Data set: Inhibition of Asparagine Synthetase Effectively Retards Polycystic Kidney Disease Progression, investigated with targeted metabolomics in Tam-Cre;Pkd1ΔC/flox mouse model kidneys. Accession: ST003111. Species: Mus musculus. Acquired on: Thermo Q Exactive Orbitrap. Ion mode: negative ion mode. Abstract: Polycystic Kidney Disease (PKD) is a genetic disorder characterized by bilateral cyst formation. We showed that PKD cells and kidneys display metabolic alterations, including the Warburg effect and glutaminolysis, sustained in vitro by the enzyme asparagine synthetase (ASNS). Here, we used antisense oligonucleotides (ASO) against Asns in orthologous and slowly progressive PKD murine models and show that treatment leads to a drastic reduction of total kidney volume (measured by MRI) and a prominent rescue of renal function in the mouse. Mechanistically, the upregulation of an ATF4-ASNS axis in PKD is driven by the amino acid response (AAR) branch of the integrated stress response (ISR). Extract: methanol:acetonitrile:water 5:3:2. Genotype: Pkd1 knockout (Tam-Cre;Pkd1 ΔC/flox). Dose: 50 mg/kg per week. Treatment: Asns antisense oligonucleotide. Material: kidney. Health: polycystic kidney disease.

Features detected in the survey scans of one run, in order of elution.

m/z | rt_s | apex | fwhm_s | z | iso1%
258.038 | 36 | 1.8e5 | 2 | - | -
337.125 | 36 | 1.8e5 | 2 | - | -
298.060 | 36 | 1.8e5 | 2 | - | -
223.927 | 36 | 1.7e5 | 2 | - | -
185.057 | 36 | 1.6e5 | 2 | - | -
284.045 | 36 | 1.6e5 | 2 | - | -
267.072 | 36 | 1.5e5 | 1 | - | -
485.094 | 36 | 1.5e5 | 1 | - | -
382.100 | 36 | 1.4e5 | 2 | - | -
288.084 | 36 | 1.3e5 | 4 | - | -
583.071 | 36 | 1.3e5 | 2 | - | -
559.178 | 36 | 1.3e5 | 2 | - | -
427.076 | 36 | 1.3e5 | 2 | - | -
104.035 | 36 | 1.2e5 | 1 | - | -
259.013 | 36 | 1.2e5 | 2 | - | -
293.028 | 36 | 1.2e5 | 1 | - | -
247.094 | 36 | 1.1e5 | 1 | - | -
224.924 | 36 | 9.3e4 | 2 | - | -
287.995 | 36 | 8.6e4 | 2 | - | -
174.052 | 36 | 7.6e4 | 2 | - | -
88.040 | 36 | 6.6e5 | 2 | - | -
105.019 | 36 | 6.6e5 | 2 | - | -
257.114 | 36 | 6.2e5 | 1 | - | -
211.001 | 36 | 5.4e5 | 2 | - | -
165.837 | 36 | 5.0e5 | 2 | - | -
152.996 | 36 | 4.7e5 | 2 | - | -
71.014 | 36 | 4.5e5 | 2 | - | -
142.999 | 36 | 4.0e5 | 2 | - | -
380.062 | 36 | 3.8e5 | 1 | - | -
178.894 | 36 | 3.8e5 | 1 | - | -
210.983 | 36 | 3.4e5 | 2 | - | -
176.056 | 36 | 3.2e5 | 3 | - | -
99.009 | 36 | 2.9e5 | 2 | - | -
80.975 | 36 | 2.9e5 | 1 | - | -
396.115 | 36 | 2.8e5 | 2 | - | -
113.024 | 36 | 2.8e5 | 2 | - | -
231.992 | 36 | 2.7e5 | 1 | - | -
231.099 | 36 | 2.7e5 | 2 | - | -
154.928 | 36 | 2.6e5 | 2 | - | -
525.074 | 36 | 2.6e5 | 2 | - | -
167.834 | 36 | 2.6e5 | 2 | - | -
131.035 | 36 | 2.5e5 | 3 | - | -
299.100 | 36 | 2.5e5 | 2 | - | -
209.030 | 36 | 2.4e5 | 1 | - | -
261.109 | 36 | 2.3e5 | 2 | - | -
147.041 | 36 | 2.2e5 | 1 | - | -
212.999 | 36 | 2.2e5 | 2 | - | -
376.101 | 36 | 2.2e5 | 2 | - | -
242.034 | 36 | 2.1e5 | 2 | - | -
301.024 | 36 | 2.0e5 | 1 | - | -
85.030 | 36 | 2.0e5 | 5 | - | -
220.083 | 36 | 2.0e5 | 1 | - | -
159.066 | 36 | 2.0e5 | 2 | - | -
318.076 | 36 | 1.9e5 | 2 | - | -
188.866 | 36 | 1.9e5 | 2 | - | -
92.928 | 36 | 1.8e5 | 2 | - | -
293.069 | 36 | 1.8e5 | 1 | - | -
162.041 | 36 | 1.6e5 | 2 | - | -
403.113 | 36 | 1.6e5 | 1 | - | -
279.566 | 36 | 1.6e5 | 3 | - | -
294.029 | 36 | 1.5e5 | 2 | - | -
163.025 | 36 | 1.4e5 | 2 | - | -
150.890 | 36 | 1.4e5 | 3 | - | -
337.078 | 36 | 1.4e5 | 2 | - | -
285.065 | 36 | 1.3e5 | 1 | - | -
98.967 | 36 | 1.3e5 | 4 | - | -
413.073 | 36 | 1.1e5 | 1 | - | -
156.925 | 36 | 1.1e5 | 2 | - | -
180.842 | 36 | 1.1e5 | 2 | - | -
237.942 | 36 | 9.8e4 | 2 | - | -
315.096 | 36 | 9.7e4 | 3 | - | -
94.925 | 36 | 8.6e4 | 3 | - | -
207.051 | 36 | 5.6e5 | 2 | - | -
245.114 | 36 | 4.9e5 | 2 | - | -
163.840 | 36 | 4.9e5 | 2 | - | -
131.046 | 36 | 4.9e5 | 2 | - | -
174.017 | 36 | 4.9e5 | 2 | - | -
119.035 | 36 | 4.7e5 | 2 | - | -
162.843 | 36 | 4.5e5 | 2 | - | -
112.040 | 36 | 4.1e5 | 2 | - | -
103.015 | 36 | 3.7e5 | 2 | - | -
164.840 | 36 | 3.7e5 | 2 | - | -
228.993 | 36 | 3.6e5 | 2 | - | -
137.892 | 36 | 3.5e5 | 3 | - | -
190.018 | 36 | 3.3e5 | 2 | - | -
186.046 | 36 | 3.2e5 | 1 | - | -
376.136 | 36 | 2.8e5 | 1 | - | -
155.002 | 36 | 2.7e5 | 1 | - | -
163.061 | 36 | 2.7e5 | 1 | - | -
273.042 | 36 | 2.1e5 | 1 | - | -
260.089 | 36 | 2.0e5 | 2 | - | -
190.072 | 36 | 1.9e5 | 2 | - | -
166.835 | 36 | 1.7e5 | 2 | - | -
226.012 | 36 | 1.6e5 | 1 | - | -
329.112 | 36 | 1.6e5 | 2 | - | -
147.959 | 36 | 1.6e5 | 26 | - | -
502.030 | 36 | 1.6e5 | 2 | - | -
158.046 | 36 | 1.4e5 | 2 | - | -
164.838 | 36 | 1.3e5 | 2 | - | -
178.844 | 36 | 1.3e5 | 2 | - | -
337.055 | 36 | 1.1e5 | 2 | - | -
155.046 | 36 | 1.0e5 | 2 | - | -
159.965 | 36 | 9.0e4 | 1 | - | -
116.035 | 37 | 6.8e5 | 2 | - | -
300.040 | 37 | 6.7e5 | 2 | - | -
144.030 | 37 | 5.4e5 | 1 | - | -
593.144 | 37 | 4.9e5 | 2 | - | -
282.077 | 37 | 4.8e5 | 1 | - | -
587.119 | 37 | 4.6e5 | 2 | - | -
282.065 | 37 | 4.5e5 | 2 | - | -
432.075 | 37 | 4.4e5 | 1 | - | -
76.519 | 37 | 4.3e5 | 1 | - | -
259.130 | 37 | 4.1e5 | 1 | - | -
175.989 | 37 | 3.9e5 | 1 | - | -
145.014 | 37 | 3.5e5 | 2 | - | -
287.052 | 37 | 3.4e5 | 2 | - | -
630.112 | 37 | 3.2e5 | 1 | - | -
669.134 | 37 | 2.8e5 | 1 | - | -
354.061 | 37 | 2.7e5 | 2 | - | -
552.127 | 37 | 2.6e5 | 1 | - | -
164.012 | 37 | 2.5e5 | 1 | - | -
249.055 | 37 | 2.3e5 | 2 | - | -
281.031 | 37 | 2.3e5 | 2 | - | -
378.152 | 37 | 2.3e5 | 1 | - | -
267.109 | 37 | 2.1e5 | 1 | - | -
228.088 | 37 | 2.0e5 | 1 | - | -
189.004 | 37 | 2.0e5 | 2 | - | -
126.020 | 37 | 1.9e5 | 2 | - | -
102.020 | 37 | 1.7e5 | 2 | - | -
488.059 | 37 | 1.6e5 | 1 | - | -
318.042 | 37 | 1.6e5 | 2 | - | -
182.013 | 37 | 1.5e5 | 2 | - | -
350.103 | 37 | 1.5e5 | 1 | - | -
290.088 | 37 | 1.4e5 | 2 | - | -
214.036 | 37 | 1.3e5 | 1 | - | -
289.140 | 37 | 1.3e5 | 3 | - | -
282.912 | 37 | 1.3e5 | 2 | - | -
233.078 | 37 | 1.2e5 | 2 | - | -
348.037 | 37 | 1.1e5 | 2 | - | -
138.890 | 37 | 8.6e4 | 1 | - | -
75.009 | 37 | 6.8e5 | 26 | - | -
447.096 | 37 | 6.8e5 | 1 | - | -
302.136 | 37 | 5.9e5 | 2 | - | -
386.003 | 37 | 5.4e5 | 1 | - | -
328.058 | 37 | 5.1e5 | 2 | - | -
796.226 | 37 | 5.1e5 | 1 | - | -
288.066 | 37 | 4.0e5 | 1 | - | -
345.087 | 37 | 3.8e5 | 2 | - | -
331.555 | 37 | 3.6e5 | 1 | - | -
322.072 | 37 | 3.5e5 | 2 | - | -
320.056 | 37 | 2.6e5 | 2 | - | -
711.137 | 37 | 2.6e5 | 1 | - | -
72.993 | 37 | 2.3e5 | 2 | - | -
215.067 | 37 | 2.3e5 | 2 | - | -
203.092 | 37 | 2.0e5 | 2 | - | -
260.071 | 37 | 2.0e5 | 1 | - | -
363.098 | 37 | 2.0e5 | 2 | - | -
530.106 | 37 | 1.9e5 | 1 | - | -
468.129 | 37 | 1.8e5 | 2 | - | -
426.036 | 37 | 1.7e5 | 2 | - | -
247.049 | 37 | 1.6e5 | 3 | - | -
478.090 | 37 | 1.6e5 | 2 | - | -
217.083 | 37 | 1.5e5 | 3 | - | -
302.055 | 37 | 1.5e5 | 1 | - | -
273.109 | 37 | 1.4e5 | 2 | - | -
401.102 | 37 | 1.4e5 | 1 | - | -
143.046 | 37 | 1.1e5 | 1 | - | -
84.009 | 37 | 1.0e5 | 6 | - | -
219.978 | 37 | 7.6e4 | 3 | - | -
126.965 | 37 | 6.7e5 | 11 | - | -
280.036 | 37 | 6.6e5 | 2 | - | -
160.062 | 37 | 6.2e5 | 2 | - | -
296.038 | 37 | 5.1e5 | 2 | - | -
261.007 | 37 | 4.9e5 | 1 | - | -
335.080 | 37 | 4.4e5 | 1 | - | -
153.869 | 37 | 4.1e5 | 2 | - | -
630.162 | 37 | 3.3e5 | 1 | - | -
155.866 | 37 | 3.0e5 | 2 | - | -
204.088 | 37 | 2.3e5 | 1 | - | -
301.104 | 37 | 2.3e5 | 1 | - | -
421.078 | 37 | 1.9e5 | 2 | - | -
364.082 | 37 | 1.8e5 | 2 | - | -
318.131 | 37 | 1.6e5 | 1 | - | -
321.064 | 37 | 1.5e5 | 2 | - | -
406.002 | 37 | 1.4e5 | 2 | - | -
111.020 | 37 | 1.3e5 | 3 | - | -
281.069 | 37 | 6.0e4 | 1 | - | -
103.040 | 37 | 6.7e5 | 2 | - | -
288.120 | 37 | 3.5e5 | 2 | - | -
421.055 | 37 | 1.0e5 | 1 | - | -
115.051 | 38 | 4.6e5 | 8 | - | -
72.009 | 38 | 2.6e5 | 6 | - | -
495.101 | 38 | 2.4e5 | 1 | - | -
133.992 | 38 | 1.2e5 | 1 | - | -
226.039 | 38 | 1.1e5 | 2 | - | -
210.931 | 38 | 1.1e5 | 1 | - | -
330.575 | 38 | 1.1e5 | 2 | - | -
95.025 | 38 | 9.4e4 | 3 | - | -
521.132 | 38 | 4.8e5 | 1 | - | -
203.104 | 38 | 4.3e5 | 2 | - | -
